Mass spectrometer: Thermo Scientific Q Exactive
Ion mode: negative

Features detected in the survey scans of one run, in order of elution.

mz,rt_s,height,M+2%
135.895,256,1.2e5,-
222.010,256,1.1e5,-
276.932,256,1.1e5,-
276.978,256,1.0e5,-
169.007,256,9.4e4,-
329.923,256,8.2e4,-
150.887,256,6.5e4,-
152.884,256,6.3e4,-
174.964,256,5.7e4,-
182.002,256,4.2e4,-
254.939,256,4.2e4,-
278.975,256,4.1e4,-
233.057,256,4.0e4,-
236.033,256,4.0e4,-
181.062,257,2.3e5,-
258.921,257,2.2e5,-
224.008,257,1.3e5,-
130.996,257,1.0e5,-
171.004,257,8.3e4,-
257.925,257,5.0e4,-
220.971,257,4.3e4,-
91.030,257,4.3e4,-
92.957,257,4.0e4,-
107.036,257,3.7e4,-
98.967,259,2.3e5,-
166.984,259,4.2e4,-
156.999,259,4.0e4,-
226.005,260,6.0e4,-
237.003,260,4.1e4,-
92.899,260,3.9e4,-
252.055,262,9.9e4,-
405.905,262,5.9e4,-
531.124,263,1.4e5,91
442.144,263,1.0e5,-
586.124,263,5.1e4,-
478.121,263,4.6e4,-
219.175,265,3.4e5,-
406.428,265,7.4e4,-
156.001,265,5.6e4,-
584.127,265,3.9e4,-
172.088,266,1.6e5,-
216.078,266,1.3e5,-
124.052,272,2.2e5,-
148.040,273,3.5e5,-
183.999,273,4.4e4,-
202.929,275,5.2e4,-
241.039,276,7.6e4,-
187.051,278,1.3e5,-
109.041,282,1.8e5,-
158.046,291,2.5e5,-
118.970,291,4.5e4,-
335.125,294,1.8e5,-
305.115,294,4.8e4,-
371.102,295,8.1e4,-
184.062,300,9.0e4,-
514.284,300,5.1e4,-
764.673,328,4.0e4,-
886.553,328,3.9e4,-
142.918,331,5.6e4,-
593.501,331,5.4e4,-
702.503,331,4.1e4,-
919.507,332,4.1e4,-
141.030,334,4.1e4,-
301.108,336,8.3e4,-
885.550,338,7.3e4,-
627.991,339,4.1e4,-
196.065,341,4.3e4,-
835.509,341,3.7e4,-
335.125,344,1.6e5,-
371.102,345,8.6e4,-
703.502,345,4.7e4,-
140.922,347,5.9e4,-
70.927,347,5.7e4,-
819.673,348,4.8e4,-
494.484,348,4.3e4,-
929.007,350,4.1e4,-
194.065,351,4.4e4,-
333.110,352,4.6e4,-
696.333,352,4.4e4,-
391.653,354,5.1e4,-
918.009,354,4.0e4,-
870.678,355,5.5e4,-
649.500,355,5.3e4,-
395.275,357,4.0e4,-
756.505,360,5.3e4,-
702.503,360,4.3e4,-
463.487,360,4.2e4,-
428.985,361,1.1e5,-
411.318,364,8.0e4,-
839.505,364,4.3e4,-
819.672,364,4.2e4,-
945.510,365,5.5e4,-
70.927,367,5.6e4,-
142.919,367,5.6e4,-
919.507,368,5.4e4,-
748.337,368,4.8e4,-
758.502,370,6.3e4,-
729.004,370,5.4e4,-
566.999,370,4.8e4,-
755.506,370,4.8e4,-
167.066,370,4.2e4,-
661.995,371,3.7e4,-
820.339,373,6.1e4,-
639.002,373,5.3e4,-
917.009,373,3.9e4,-
151.059,374,2.4e5,-
393.278,374,1.1e5,-
408.655,374,7.7e4,-
945.343,374,6.3e4,-
440.482,374,6.1e4,-
495.662,374,5.4e4,-
499.989,374,4.5e4,-
838.340,374,4.2e4,-
167.997,375,9.3e4,-
821.004,375,4.9e4,-
890.009,375,4.8e4,-
625.328,375,3.8e4,-
603.666,375,3.7e4,-
679.663,377,8.4e4,-
227.087,377,7.1e4,-
675.669,377,6.4e4,-
837.674,377,5.8e4,-
620.003,377,5.6e4,-
201.967,377,4.8e4,-
149.997,377,4.0e4,-
106.041,378,2.4e5,-
917.510,378,7.2e4,-
108.046,380,1.5e5,-
916.512,380,5.4e4,-
129.940,380,4.7e4,-
183.005,380,3.9e4,-
122.061,381,4.1e5,-
161.047,381,1.2e5,-
804.667,381,5.3e4,-
818.341,381,4.1e4,-
205.047,383,1.7e5,-
842.001,383,7.8e4,-
167.054,384,6.7e4,-
170.071,384,5.9e4,-
465.652,384,5.4e4,-
205.039,384,4.9e4,-
287.035,384,4.1e4,-
168.136,386,8.8e4,-
372.304,386,7.6e4,-
694.335,386,7.3e4,-
819.006,386,5.8e4,-
600.490,386,5.7e4,-
676.001,386,5.7e4,-
696.998,386,5.0e4,-
208.935,386,4.8e4,-
946.675,387,6.8e4,-
821.003,387,6.2e4,-
733.331,387,4.7e4,-
121.053,387,4.4e4,-
180.947,387,4.3e4,-
747.671,387,4.2e4,-
928.341,390,6.4e4,-
691.340,390,5.5e4,-
585.998,390,4.3e4,-
329.153,390,3.8e4,-
118.041,391,3.0e5,-
392.984,391,6.6e4,-
783.340,391,4.1e4,-
483.985,391,3.9e4,-
215.071,393,1.3e5,-
70.965,393,7.9e4,-
141.030,393,7.4e4,-
168.137,393,7.1e4,-
183.061,394,2.7e5,-
293.176,396,1.4e5,-
243.082,396,1.3e5,-
875.338,396,1.1e5,-
593.501,396,7.1e4,-
118.030,396,3.8e4,-
143.028,397,7.4e4,-
221.041,397,7.2e4,-
219.141,397,5.7e4,-
661.995,397,4.8e4,-
108.057,397,4.7e4,-
165.078,398,3.4e5,-
137.083,398,1.1e5,-
461.658,398,1.0e5,-
837.674,398,8.6e4,-
179.094,398,6.5e4,-
323.011,398,5.6e4,-
693.669,398,5.3e4,-
804.668,398,5.0e4,-
521.984,398,4.9e4,-
182.002,398,4.1e4,-
839.337,400,2.5e5,-
644.326,400,4.7e4,-
758.502,400,4.4e4,-
948.005,400,4.2e4,-
786.002,401,9.8e4,-
918.509,401,6.8e4,-
729.004,401,6.2e4,-
218.934,401,5.4e4,-
931.260,401,4.7e4,-
891.507,403,8.5e4,-
589.992,403,7.8e4,-
